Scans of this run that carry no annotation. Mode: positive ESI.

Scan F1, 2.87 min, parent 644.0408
  m/z (Th)  Abundance
  200.9534        625
  220.9462        375
  230.9080        479
  269.0182        604
  284.9441       1000
  292.8215        479
  294.9364        687
  390.0476        646
  419.8362        687
  429.0479        562
  437.8324        666
  472.8435        458
  481.0455        604
  512.8269        583
  520.7227        479
  527.8685        333
  540.8502        729
  559.4172        791
  566.7115        479
  603.2629        646

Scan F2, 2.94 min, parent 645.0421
  m/z (Th)  Abundance
   82.0556       1000
  159.0595        488
  167.0879        902
  208.9726        659
  377.0846        512
  434.8941        415
  436.7844        439
  458.8741        537
  471.0043        512
  472.7437        707
  487.8707        488
  488.9449        390
  508.8476        415
  509.2354        512
  516.9396        780
  518.7903        854
  526.7773        805
  530.8405        512
  539.9526        561
  564.8474        512

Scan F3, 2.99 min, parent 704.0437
  m/z (Th)  Abundance
   83.0224         77
  179.0248         63
  205.0812         47
  239.1056         55
  326.9757         47
  360.9318         75
  404.9203         63
  423.1665         55
  436.7996         73
  446.8642         49
  522.7980         47
  523.8893         47
  554.8995         67
  559.9672         59
  561.3685         71
  579.3127         59
  586.9200         51
  616.7916         67
  642.7558        103
  644.0101       1000
  645.0101        111
  646.0140        144

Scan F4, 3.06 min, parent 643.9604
  m/z (Th)  Abundance
  168.9294        533
  244.0742        533
  276.9279        511
  305.0326        511
  372.9059        711
  445.1144        578
  478.8755        511
  478.9830        689
  482.4231        555
  484.8085        689
  486.9753        555
  490.8033        511
  508.6797        822
  525.5695        733
  534.9481        622
  542.7979        600
  544.2391        644
  559.8968        533
  574.9476       1000
  582.9954        933
  619.9006        511
  640.9903        622

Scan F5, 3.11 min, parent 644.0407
  m/z (Th)  Abundance
  158.9653       1000
  205.0208        446
  257.1516        464
  270.9084        536
  283.0363        303
  307.1058        428
  390.8018        411
  397.9905        536
  407.9350        572
  436.9122        589
  488.8429        446
  497.4421        428
  500.8150        321
  518.9567        393
  533.1451        518
  540.9172        339
  573.5662        572
  580.8538        661
  582.2565        393
  594.7770        661
  620.8922        428

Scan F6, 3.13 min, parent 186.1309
  m/z (Th)  Abundance
  125.9848         48
  127.0859        246
  130.9840         80
  141.0008         48
  143.9689         72
  144.9872        214
  145.1025        458
  146.1083        145
  161.1066         80
  161.9720         51
  163.0113         58
  163.1138       1000
  164.1199         67
  165.1130        125
  171.9770         65
  181.1242        123
  181.9480         80
  186.1300         58

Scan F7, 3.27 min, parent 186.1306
  m/z (Th)  Abundance
   75.0237        211
   99.0641        122
  105.9350        131
  114.9546         76
  127.0941        193
  135.0834        122
  145.0996        529
  145.9310         55
  150.9939        131
  163.1148       1000
  181.1251         76
  182.1219        101
  186.1270        162

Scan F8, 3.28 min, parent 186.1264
  m/z (Th)  Abundance
   75.0245         48
   77.0047         74
   96.9995         63
   98.9832         46
   99.0597         51
  103.0549         55
  107.0358         67
  115.0538         80
  116.9950         44
  127.0949        362
  129.0939         59
  145.1034        297
  163.1128       1000
  164.1184         55
  175.0140         82
  179.9772         51
  181.1240        255
  186.1226        166

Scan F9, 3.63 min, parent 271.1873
  m/z (Th)  Abundance
  163.0013         85
  211.0598         66
  213.9938         85
  214.0805         75
  219.1425         83
  231.0461         54
  231.0779        119
  255.1583         61
  271.1874       1000

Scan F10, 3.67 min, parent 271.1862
  m/z (Th)  Abundance
   83.0283         86
  147.1161        105
  195.1330        128
  212.2320        124
  235.1685        128
  256.2579        248
  271.1880       1000

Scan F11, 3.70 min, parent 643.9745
  m/z (Th)  Abundance
   84.0249        621
  232.1508        973
  264.9256        675
  273.2466        892
  288.1273        865
  384.9061        865
  386.9852        567
  400.9973       1000
  434.9417        946
  465.9185        892
  521.5852        730
  525.9543        621
  544.8646        838
  544.9446        811
  553.9977        784
  560.9357        675
  573.8531        595
  576.9730        648
  582.9856        757
  584.9467        730
  596.8576        595
  601.0333        865

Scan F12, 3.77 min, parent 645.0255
  m/z (Th)  Abundance
  117.0875        500
  135.0023       1000
  157.0370        634
  302.7224        500
  332.9257        808
  390.8663        519
  454.9900        404
  466.7900        577
  479.9070        711
  483.1672        711
  498.7317        519
  514.8455        481
  526.2630        634
  527.3781        423
  534.9843        423
  539.8133        423
  552.8350        442
  555.4363        423
  573.9481        500
  600.9581        462
  615.7393        442
  645.0316        846

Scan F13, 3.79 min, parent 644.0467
  m/z (Th)  Abundance
   80.9490        604
  174.9994        708
  195.8791        667
  208.0595        500
  258.8353        958
  309.1120        500
  311.0148        583
  339.1553        562
  344.8317        792
  352.8607        583
  375.0180        875
  379.9236        729
  424.9067        521
  454.8850        604
  464.8146        583
  482.8164        542
  498.7433        771
  501.0891        542
  540.7855        687
  540.9006        542
  611.3410       1000
  641.3341        542

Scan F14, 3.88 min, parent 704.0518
  m/z (Th)  Abundance
  115.9580        132
  164.9219         79
  247.1209         66
  283.9886         86
  330.9208        109
  348.8496         89
  360.9411         82
  368.8415         79
  393.9959        122
  473.9082        112
  476.8918         99
  491.7171        102
  531.1432         92
  531.2531         89
  581.0724         79
  592.7869         89
  602.0276         82
  638.7128         99
  644.0149       1000
  645.0123        204
  660.0309        112
  701.3704         69

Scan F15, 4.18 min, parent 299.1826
  m/z (Th)  Abundance
  107.0906         59
  162.9384         49
  222.1525         59
  238.1898         81
  253.1764        133
  277.0395         51
  299.1817       1000

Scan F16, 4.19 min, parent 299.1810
  m/z (Th)  Abundance
  189.1260         79
  239.2432         77
  253.1739         48
  254.1784         75
  279.2354        131
  299.1831       1000

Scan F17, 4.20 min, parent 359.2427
  m/z (Th)  Abundance
  132.9873        120
  139.1095         56
  186.8377         94
  247.1238         97
  263.0190         64
  296.9219         71
  312.9378         48
  316.0440         81
  316.3004         64
  341.2578         89
  357.1502         41
  357.2100         59
  359.2393       1000

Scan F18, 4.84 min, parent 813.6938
  m/z (Th)  Abundance
  155.0237        155
  184.0723       1000
  256.8759         66
  343.2810         63
  375.0294         68
  384.9339         73
  423.0871         63
  441.0104         63
  448.7585         63
  452.8531         68
  516.9800         71
  538.6965         63
  556.0128         89
  645.1070         66
  647.8478         73
  666.7334         84
  675.2407         89
  734.8162         73
  788.9966         55
  796.6602         92
  796.7122         89
  813.6860        375

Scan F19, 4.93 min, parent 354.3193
  m/z (Th)  Abundance
   97.1047         73
  101.0458         63
  117.0716         70
  121.0633         82
  131.0918        152
  135.0831        265
  147.0831         77
  207.0010         54
  216.9340         82
  251.2726         94
  253.2852        129
  256.1621         56
  264.8595         94
  285.2516         91
  295.2776        169
  297.2499         63
  313.2900        204
  319.2664        105
  331.3009       1000
  332.3046        319
  338.2919         61
  354.3173        515

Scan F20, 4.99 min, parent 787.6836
  m/z (Th)  Abundance
  184.0716       1000
  199.7945         42
  322.8778         49
  405.1993         72
  459.0781         59
  459.2215         66
  513.6044         40
  532.1193         66
  532.6232         81
  649.9107         81
  653.9408         36
  694.5714         53
  709.8179         66
  723.7469         42
  725.4474         36
  727.4863         87
  763.9022         68
  785.5608         47

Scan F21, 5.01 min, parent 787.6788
  m/z (Th)  Abundance
  184.0730       1000
  185.0793        328
  243.0250         94
  370.0336        104
  421.2457         91
  433.2133         97
  465.2296         58
  510.3177         55
  510.4801         84
  540.7240         81
  572.7452         81
  611.6498        104
  639.5879         58
  661.8647         55
  682.9490         88
  684.3364        107
  717.5672         84
  739.3096         78
  744.1343         78
  744.7625         62
  748.8360        120
  787.6763        438

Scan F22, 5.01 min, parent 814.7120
  m/z (Th)  Abundance
  115.9602         36
  184.0722       1000
  185.0782        108
  377.3127         33
  428.8874         40
  450.8166         31

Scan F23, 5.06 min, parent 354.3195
  m/z (Th)  Abundance
   80.9484         99
   89.0422         85
   99.0611         93
  127.0911         90
  131.0890        263
  147.0796         90
  201.1667        119
  215.1835         82
  242.8613         93
  247.2101         99
  256.1785         85
  295.2861        113
  296.1130         88
  296.2904         96
  297.8459         90
  312.8034         93
  313.2818        282
  314.3013        150
  315.2722        144
  331.3033       1000
  332.3033        291
  335.2826        110

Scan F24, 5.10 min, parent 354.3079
  m/z (Th)  Abundance
   78.0048        191
   95.0158         96
   99.0610        104
  113.0850         90
  115.0560         84
  117.0456         87
  127.0932         93
  129.0759         78
  141.1669         93
  163.1490         78
  173.1569        122
  214.0311         84
  271.8753         93
  295.2950         75
  305.3653         96
  313.2913        748
  314.2978         93
  329.1305         67
  331.3015       1000
  332.2974         96
  349.3135         87
  350.3196         87

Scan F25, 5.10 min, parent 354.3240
  m/z (Th)  Abundance
   83.0901        116
   95.0834        101
   99.0611        182
  113.0738        138
  117.0738        179
  121.0675        101
  128.9508        104
  129.0742        189
  131.0889        104
  147.0831        274
  150.1807        126
  177.1298        104
  205.1573        104
  255.0396        104
  295.2830        274
  295.7826        129
  312.7929        116
  313.2930        204
  314.3029        324
  331.3045       1000
  332.3113        145
  349.3119        179

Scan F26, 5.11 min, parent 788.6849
  m/z (Th)  Abundance
  184.0721       1000
  235.8100         33
  353.2812         44
  363.7390         40
  367.1222         35
  388.1940         61
  429.0365         63
  487.2207         31
  490.8149         47
  604.3265         44
  647.0986         31
  657.2473         63
  672.0090         40
  683.9066         44
  726.7497         35
  738.0392         44
  745.8777         58
  748.0278         38

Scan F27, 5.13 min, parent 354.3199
  m/z (Th)  Abundance
   75.0255         74
   77.0037         71
   95.0155         97
   99.0627         81
  100.0741         92
  117.0715        124
  123.1208        120
  127.0881         74
  147.0823         74
  196.0016         94
  261.2245         92
  297.2809         78
  313.2946        168
  314.2999         97
  316.0928         83
  331.3033       1000
  332.3088        157
  338.3306        141
  339.3297         92
  349.3266         85
  352.3498         92
  354.3187        136

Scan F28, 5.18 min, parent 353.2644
  m/z (Th)  Abundance
   77.0035         50
  107.0530         80
  113.0822         69
  114.0794         71
  127.0923        106
  131.0875        102
  141.0243        127
  151.1473         65
  189.8923         60
  216.9218         54
  236.9259         48
  255.2180         56
  293.2050         50
  295.2833        121
  311.2715         69
  313.2946        253
  331.2377         50
  331.3021       1000
  332.3130        127
  338.3417         89
  349.3149        149
  353.2668        289

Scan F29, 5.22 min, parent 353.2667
  m/z (Th)  Abundance
   81.0694        107
   95.0154        167
   99.0626         94
  111.0649         73
  113.0809        235
  114.9002         86
  125.1292         81
  131.0880         73
  141.0975         76
  147.0828        353
  158.9669         99
  175.1087        117
  184.1685        107
  282.0617         91
  295.2862         78
  313.2918        219
  321.3218         94
  331.3025       1000
  332.3044        201
  332.9030         97
  336.3017         76
  353.2711        527

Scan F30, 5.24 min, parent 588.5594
  m/z (Th)  Abundance
  107.9634        705
  113.0948        500
  200.8588        432
  211.1339       1000
  300.1360        750
  308.8857        363
  320.8075        750
  326.0376        659
  326.2268        773
  359.8039        409
  412.3630        363
  415.7984        682
  417.1493        705
  419.8619        750
  421.1695        546
  451.8664        886
  470.0659        363
  475.1385        727
  527.3719        796
  555.4140        568
  586.6778        477

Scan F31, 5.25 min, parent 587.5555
  m/z (Th)  Abundance
  118.0975         49
  250.8127         93
  257.1481         69
  259.2045         64
  286.8580         76
  289.9911        113
  291.2351         88
  299.1396         69
  320.8760         69
  343.2217        115
  353.2711         61
  395.8433         71
  425.9326         54
  441.3235         61
  447.1717         96
  472.0852         81
  501.2698         88
  567.4957         64
  569.2461         52
  585.4692         86
  585.5233        103
  587.5510       1000

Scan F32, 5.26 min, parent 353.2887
  m/z (Th)  Abundance
   75.0245        166
   77.0050        146
   79.0233        131
   95.0140        174
   96.0142         98
   97.1018        166
   99.0580         91
  103.0585         83
  111.1134         86
  113.0750        159
  129.0816         76
  131.0868         93
  295.2862        330
  309.3159         76
  311.2805         83
  313.2949        365
  331.3023       1000
  332.3089        113
  333.2995        156
  338.2664         88
  349.3074        267
  350.3516         98

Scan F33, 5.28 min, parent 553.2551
  m/z (Th)  Abundance
   80.9475         91
   82.9461        100
  134.9880         81
  184.8877         56
  190.9010         91
  206.8893         59
  255.1506        106
  258.9588         50
  306.8209         69
  346.7857         62
  378.9846         75
  381.7989        147
  385.8370        119
  398.2820         88
  429.4216         69
  446.8599         94
  499.6653        116
  550.5519         53
  550.6263        428
  551.2780         75
  551.6317        322
  553.2584       1000

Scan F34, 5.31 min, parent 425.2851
  m/z (Th)  Abundance
   80.9470         75
  121.0994        108
  158.9158         72
  205.0588         98
  221.1546        105
  253.0409         98
  284.9846         92
  288.9223        102
  311.1360         72
  314.3413        121
  340.8723         72
  345.8140         56
  363.1158         66
  423.1801         62
  423.3081         89
  425.2858       1000

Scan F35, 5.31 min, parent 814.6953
  m/z (Th)  Abundance
  125.0012         32
  184.0733       1000
  185.0757         76
  814.6943        123

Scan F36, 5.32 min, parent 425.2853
  m/z (Th)  Abundance
  190.8957         71
  235.1308         66
  252.9783        117
  256.8175         93
  262.9398         73
  299.0032         39
  300.9744         81
  323.8877         44
  364.6582         71
  364.8329         78
  400.8062        102
  423.2074         81
  425.2888       1000

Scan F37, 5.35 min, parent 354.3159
  m/z (Th)  Abundance
   77.0102        123
   80.9467         77
   99.0621         82
  100.1203         75
  111.0605        116
  113.0791        168
  117.0703         77
  131.0874        125
  147.0880        112
  161.0165         75
  183.1611         90
  233.1918        110
  251.2706         75
  285.8777         82
  295.2838        105
  313.2922        725
  314.2937        202
  320.3047         77
  331.2988       1000
  332.3078        206
  349.3148         86
  354.3192        602

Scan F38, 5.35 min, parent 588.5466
  m/z (Th)  Abundance
   82.9437        214
   95.0791        127
  151.0780        272
  153.0279        202
  285.8175        197
  296.9427        145
  299.8715        202
  304.2501        150
  309.3102        156
  336.9851        104
  428.7493        191
  457.7163        110
  503.0655        220
  546.2582        208
  550.1554        272
  562.0027        139
  584.9188        168
  588.5518       1000

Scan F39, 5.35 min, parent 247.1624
  m/z (Th)  Abundance
  124.0867       1000
  125.0851        161
  126.0878         89
  158.8591         86
  184.2231         46
  189.1148         62
  203.1381        258
  206.1402         81
  217.8872        108
  235.8947        113

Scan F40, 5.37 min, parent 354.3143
  m/z (Th)  Abundance
   97.0456        104
   97.0998        101
  113.0784        317
  117.0737        294
  121.0668        156
  125.1350        141
  145.1040        138
  147.0841        213
  159.1118        109
  173.1404        124
  186.0032        130
  242.8238        127
  261.2160        112
  276.8789        112
  295.2900        161
  311.2814        124
  313.2896        363
  314.2952        398
  331.3037       1000
  332.3039        302
  339.2407        133
  349.3144        219

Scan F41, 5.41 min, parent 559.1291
  m/z (Th)  Abundance
   82.9438         27
  223.8864         43
  227.0359         30
  312.9150         52
  324.7908         55
  334.9598         43
  355.0584         54
  371.1127         51
  404.7759         62
  420.8034         46
  435.9097         51
  443.1045         52
  461.2868         35
  467.3337         57
  471.8358         28
  501.3135         32
  504.2820         30
  539.8719         36
  556.2830         28
  559.1293       1000

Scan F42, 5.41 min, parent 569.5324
  m/z (Th)  Abundance
  142.1114        110
  180.8741         72
  212.8412         42
  217.0146         61
  221.1797         76
  230.1088         72
  282.2790         97
  298.1325         59
  300.3132         53
  309.3282         40
  310.2592         78
  311.3098        148
  312.3207         40
  382.7433         55
  398.7324         53
  423.0267         61
  455.2755         47
  528.9927         49
  549.4473         47
  566.5783        144
  567.4040         55
  569.5306       1000

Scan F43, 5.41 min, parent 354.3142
  m/z (Th)  Abundance
   85.0983         85
   95.0151         75
  113.0809        108
  119.0675         66
  147.0849         82
  169.1363         80
  202.0437         75
  203.1308         68
  223.0995         73
  225.2170         63
  245.2265         66
  279.2475         77
  295.2717        162
  313.2952        181
  314.2872         96
  331.3037       1000
  332.3014        197
  333.3007         66
  334.3156         89
  348.9452         66
  349.1934         66
  354.3173        437

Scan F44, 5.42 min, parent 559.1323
  m/z (Th)  Abundance
  135.0006         27
  219.2043         19
  225.0384         20
  225.0658         52
  227.0412         43
  245.8255         25
  252.1308         26
  255.1104         23
  283.0451         22
  301.2113         62
  356.0764         25
  357.0711         74
  367.2935         21
  369.3068         21
  371.1009         42
  416.7622         26
  446.7265         19
  454.3170         31
  500.2128         22
  517.0126         29
  556.3028         28
  559.1304       1000

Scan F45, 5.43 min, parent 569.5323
  m/z (Th)  Abundance
  103.0562         28
  113.0808         25
  117.0360         32
  251.1322         39
  282.2810         43
  283.2839         53
  295.2844         47
  299.3523         40
  310.3106         75
  311.3121        100
  314.7468         25
  396.9195         31
  401.1383         31
  444.8227         33
  484.0545         36
  485.2086         30
  509.1387         44
  537.0023         28
  551.5289         76
  566.5895         35
  567.5787         30
  569.5360       1000

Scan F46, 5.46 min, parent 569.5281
  m/z (Th)  Abundance
  198.1827        365
  214.9751        419
  255.1239        473
  258.8171        595
  282.3037        676
  284.2885        419
  299.3056        419
  300.3033        541
  310.3145        824
  312.3222        365
  312.7597        338
  313.2874        365
  320.8836        392
  328.3479       1000
  329.3482        446
  348.2339        446
  358.7639        392
  377.2886        432
  408.9058        351
  489.1449        351
  504.4140        365
  567.5873        649

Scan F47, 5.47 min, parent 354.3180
  m/z (Th)  Abundance
   77.0008         74
   79.0022         66
   85.0469         86
   85.0994         64
   95.0296         71
   99.0615        101
  101.0389         69
  113.0757         78
  115.0563         71
  165.0944         88
  213.2016         69
  295.2803         71
  296.2846         88
  313.2518         78
  313.2938        625
  314.2909        110
  331.3026       1000
  332.3077        425
  333.3200        101
  349.3153        172
  350.3188         88
  354.3228        273

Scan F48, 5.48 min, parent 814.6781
  m/z (Th)  Abundance
  184.0724       1000
  185.0782         45
  814.6882        131

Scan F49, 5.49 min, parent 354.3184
  m/z (Th)  Abundance
   75.0277        115
   95.0150        202
   97.0105        125
   97.1027        115
   99.0631        228
  109.1035        128
  113.0785        112
  117.0716        263
  129.0766        170
  137.0806        122
  145.1028        314
  147.0837        125
  165.1141        106
  167.1092        106
  183.8696        109
  295.2812        125
  312.2373        119
  313.2930        641
  331.3051       1000
  332.3060        481
  349.3132        167
  354.3181        461

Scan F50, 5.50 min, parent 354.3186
  m/z (Th)  Abundance
   75.0250        247
   77.0044        164
   79.0188        123
   99.0629        106
  100.0679        140
  111.0642        120
  113.0806        178
  117.0672        195
  124.0861        106
  127.1444        106
  129.0703        147
  131.0902        113
  142.0664        144
  173.1435        110
  295.2815        236
  313.2922        500
  313.3253        127
  314.2936        154
  331.2995       1000
  331.7201        116
  332.3048        134
  354.3186        370

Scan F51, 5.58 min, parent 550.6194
  m/z (Th)  Abundance
  138.9692        868
  219.2075        763
  296.8740        737
  346.7881        447
  346.8448        500
  360.2812        421
  365.2924        632
  381.3031       1000
  430.1317        421
  452.2209        605
  469.3306        974
  474.4549        684
  476.1894        526
  489.3196        579
  491.3300        579
  492.3202        974
  493.2991        552
  500.5581        473
  516.4569        447
  547.7332        473

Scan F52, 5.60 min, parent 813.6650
  m/z (Th)  Abundance
  184.0722       1000
  185.0732         40

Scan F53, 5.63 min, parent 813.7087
  m/z (Th)  Abundance
  184.0711       1000
  185.0768         68

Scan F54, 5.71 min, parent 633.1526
  m/z (Th)  Abundance
  223.0600         68
  226.0713         38
  266.2532         35
  268.8392         49
  277.1390         46
  357.0657        130
  371.1058         54
  371.8259         54
  373.1052         71
  374.0416         36
  399.0453         44
  399.1943         57
  403.1767         43
  465.8954         58
  492.2076         47
  561.3187         41
  587.9692         62
  595.0031         52
  597.4572         58
  631.3606         47
  631.4803         38
  633.1487       1000

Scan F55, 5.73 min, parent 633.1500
  m/z (Th)  Abundance
  225.0395         16
  225.0625         21
  262.7046         19
  268.7866         14
  299.0742         15
  300.0609         26
  355.0652         16
  356.0642         17
  357.0734         44
  358.0739         18
  361.0169         16
  371.1059         35
  372.0457         16
  372.0997         33
  373.0716         14
  373.1042         92
  374.0990         32
  402.9891         15
  447.1234         27
  629.5758         16
  630.2574         16
  633.1511       1000

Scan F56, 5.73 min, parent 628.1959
  m/z (Th)  Abundance
  223.0640        203
  225.0411        278
  266.9970        168
  281.0497        182
  282.0512        112
  285.0119        104
  286.0020         96
  299.0597        448
  300.0675        106
  301.0529        100
  341.0388        137
  355.0682       1000
  357.0688        110
  359.0291        119
  371.0567        110
  371.1023        711
  372.1068        325
  373.0987        170
  429.0866        235
  430.0909        100
  431.8369         98
  445.1222        133

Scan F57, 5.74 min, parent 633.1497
  m/z (Th)  Abundance
  140.0694         23
  223.0590         39
  225.0532         28
  279.1301         25
  297.0836         20
  300.0584         19
  302.0612         24
  344.0021         29
  356.0634         36
  357.0676         73
  371.1061         27
  373.1043         62
  374.1292         19
  433.0329         19
  447.1021         23
  467.8066         21
  471.6896         26
  482.3537         19
  487.3765         20
  574.1456         21
  631.4675         24
  633.1512       1000

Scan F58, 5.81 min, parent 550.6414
  m/z (Th)  Abundance
  119.0895        725
  158.9628        825
  175.0684        500
  195.0944        575
  200.9520        750
  218.9232        750
  250.1821        625
  280.1147        700
  288.8410        875
  298.3420        975
  358.0643       1000
  364.9173        550
  402.7195        600
  409.9771        775
  428.7337        700
  429.3172        525
  447.7571        925
  463.3721        750
  504.7359        675
  508.0255        575
  520.4508        675
  548.6040        725

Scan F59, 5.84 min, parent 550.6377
  m/z (Th)  Abundance
  131.0877        889
  190.9003       1000
  198.8590        667
  226.8817        600
  256.8329        555
  271.1000        467
  287.8244        533
  292.2253        778
  294.2281        733
  299.3468        800
  314.7546        622
  372.1567        467
  422.7644        667
  446.6635        400
  446.7212        644
  456.0595        489
  457.7836        445
  476.7058        378
  494.8116        578
  512.9540        822
  542.9738        622
  547.4559        778

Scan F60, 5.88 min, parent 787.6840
  m/z (Th)  Abundance
  124.9997         51
  175.1118         49
  184.0732       1000
  185.0781        129
  218.9178         43
  250.9728         51
  342.3079         48
  349.1072         46
  352.7509         53
  384.7392         57
  414.2638         67
  415.8962         43
  430.3958         61
  447.7026         45
  450.7928         45
  532.6295         45
  574.8226         45
  620.5223         45
  640.7269         46
  647.5599        131
  732.0784         43
  754.5304         51

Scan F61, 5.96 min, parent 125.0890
  m/z (Th)  Abundance
   83.0615        503
  115.9642        161
  116.9713        135
  125.0903       1000

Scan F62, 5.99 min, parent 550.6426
  m/z (Th)  Abundance
  107.9648        574
  119.0893        553
  154.0367        851
  176.0158        723
  180.0976        681
  190.8990        596
  267.1328        787
  282.2743        638
  299.3565        532
  321.8475        872
  338.9499        596
  339.1522        489
  343.2139        681
  368.8656        681
  416.7725        872
  425.8760        574
  436.9743        596
  441.7073        596
  467.0225        893
  472.7328        681
  531.4453        702
  533.3739       1000

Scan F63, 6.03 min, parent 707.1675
  m/z (Th)  Abundance
  117.1067         36
  136.1024         60
  222.0838         33
  223.0647        109
  254.8240         36
  316.7654         33
  318.8482         40
  358.0580         33
  370.7310         39
  371.1036         82
  371.1466         43
  400.7263         40
  431.0842         61
  505.3139         48
  542.9980         36
  647.5505         61
  669.6202         34
  689.4647         34
  703.4687         42
  704.4867         37
  705.4768         34
  707.1675       1000

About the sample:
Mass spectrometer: maXis
This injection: run type: blank
Data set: DrugMetabolism
Repository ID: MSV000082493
